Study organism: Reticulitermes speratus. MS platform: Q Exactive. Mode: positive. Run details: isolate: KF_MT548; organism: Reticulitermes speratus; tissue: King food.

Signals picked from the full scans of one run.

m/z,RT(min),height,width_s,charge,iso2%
305.2359,53.01,3.7e4,35,-,-
318.1913,53.05,4.2e4,47,-,-
427.8142,53.05,2.7e4,19,-,-
626.7763,53.05,2.5e4,17,-,-
631.9632,53.05,2.2e4,11,-,-
305.2685,53.07,3.5e4,10,-,-
304.2870,53.07,2.9e4,34,-,-
513.8431,53.10,9.2e4,11,1,-
581.8299,53.10,4.0e4,10,-,-
527.8589,53.10,3.7e4,18,-,-
531.8537,53.10,2.9e4,18,-,-
494.7495,53.10,2.6e4,14,-,-
285.2210,53.10,2.4e4,84,-,-
278.1020,53.10,2.4e4,42,-,-
451.8146,53.10,2.2e4,21,-,-
290.1594,53.10,2.2e4,87,-,-
571.9053,53.12,1.1e5,13,-,-
470.8454,53.12,8.3e4,10,-,-
569.9059,53.12,8.2e4,13,1,-
530.9033,53.12,7.7e4,10,-,-
379.0134,53.12,7.3e4,21,-,-
597.8043,53.12,7.1e4,11,-,-
633.9579,53.12,6.6e4,18,-,-
304.3128,53.12,6.0e4,15,-,-
378.9779,53.12,5.5e4,31,-,-
304.2769,53.12,5.3e4,76,-,-
537.7471,53.12,5.1e4,11,-,-
468.8461,53.12,4.9e4,10,-,-
550.8750,53.12,4.2e4,16,-,-
511.8723,53.12,4.0e4,8,-,-
615.9113,53.12,4.0e4,6,-,-
554.8686,53.12,3.3e4,13,-,-
487.8718,53.12,3.3e4,19,-,-
393.0654,53.12,3.0e4,10,-,-
328.2848,53.12,2.8e4,21,-,-
532.8991,53.12,2.7e4,10,-,-
553.8587,53.12,2.4e4,9,-,-
528.9049,53.12,2.2e4,23,-,-
253.2161,53.12,2.2e4,67,-,-
279.2318,53.12,2.2e4,116,-,-
304.2925,53.14,3.5e4,12,-,-
287.2431,53.14,2.1e4,11,-,-
282.2215,53.17,1.1e5,2170,-,-
389.1118,53.22,2.2e4,101,-,-
304.1875,53.24,8.2e4,13,-,-
305.2686,53.24,3.4e4,9,-,-
304.2975,53.29,9.5e4,10,-,-
303.2180,53.29,5.9e4,902,-,-
233.1535,53.29,3.4e4,43,-,-
447.1174,53.29,2.7e4,20,-,-
366.2273,53.29,2.1e4,25,-,-
255.1590,53.33,3.9e4,44,-,-
305.2687,53.33,3.8e4,34,-,-
394.3528,53.36,3.9e4,8,-,-
384.3471,53.36,2.8e4,14,-,-
283.2255,53.43,4.0e4,419,-,-
304.2249,53.45,7.1e4,27,-,-
304.2038,53.47,3.2e4,19,-,-
286.2094,53.47,2.1e4,329,-,-
287.2740,53.55,2.4e4,26,-,-
379.0135,53.58,7.1e4,13,-,-
420.9889,53.58,2.9e4,24,-,-
299.2581,53.58,2.6e4,328,-,-
311.1043,53.58,2.3e4,28,-,-
513.8430,53.61,9.3e4,27,-,-
304.1884,53.61,6.1e4,12,-,-
593.8099,53.61,3.6e4,22,-,-
575.9048,53.61,3.4e4,17,-,-
556.8557,53.61,3.4e4,25,-,-
550.8751,53.61,2.6e4,28,-,-
553.8584,53.61,2.1e4,27,-,-
223.1692,53.64,3.1e4,120,-,-
262.1287,53.64,2.8e4,23,-,-
287.1704,53.64,2.7e4,33,-,-
304.1929,53.67,1.1e5,90,-,-
304.3078,53.67,8.1e4,63,1,-
343.2842,53.69,7.6e4,897,1,-
511.8724,53.69,2.8e4,46,-,-
634.9605,53.69,2.3e4,28,-,-
262.1652,53.72,5.0e4,413,-,-
698.2557,53.72,2.4e4,49,-,-
528.9046,53.72,2.3e4,28,-,-
235.1539,53.72,2.3e4,83,-,-
300.1817,53.72,2.2e4,51,-,-
321.2059,53.74,4.5e4,463,-,-
615.9114,53.74,3.4e4,25,-,-
484.8979,53.74,2.7e4,18,-,-
595.8095,53.74,2.5e4,20,-,-
597.8042,53.76,7.1e4,23,-,-
338.3419,53.76,4.9e4,90,-,-
265.1433,53.76,3.3e4,32,-,-
350.3267,53.76,2.4e4,198,-,-
570.9082,53.76,2.4e4,22,-,-
554.8690,53.76,2.3e4,42,-,-
230.1751,53.78,2.2e4,90,-,-
360.3107,53.78,2.2e4,146,-,-
511.8476,53.78,2.1e4,31,-,-
237.0912,53.78,2.1e4,61,-,-
315.2525,53.81,2.4e4,287,-,-
270.1703,53.81,2.1e4,55,-,-
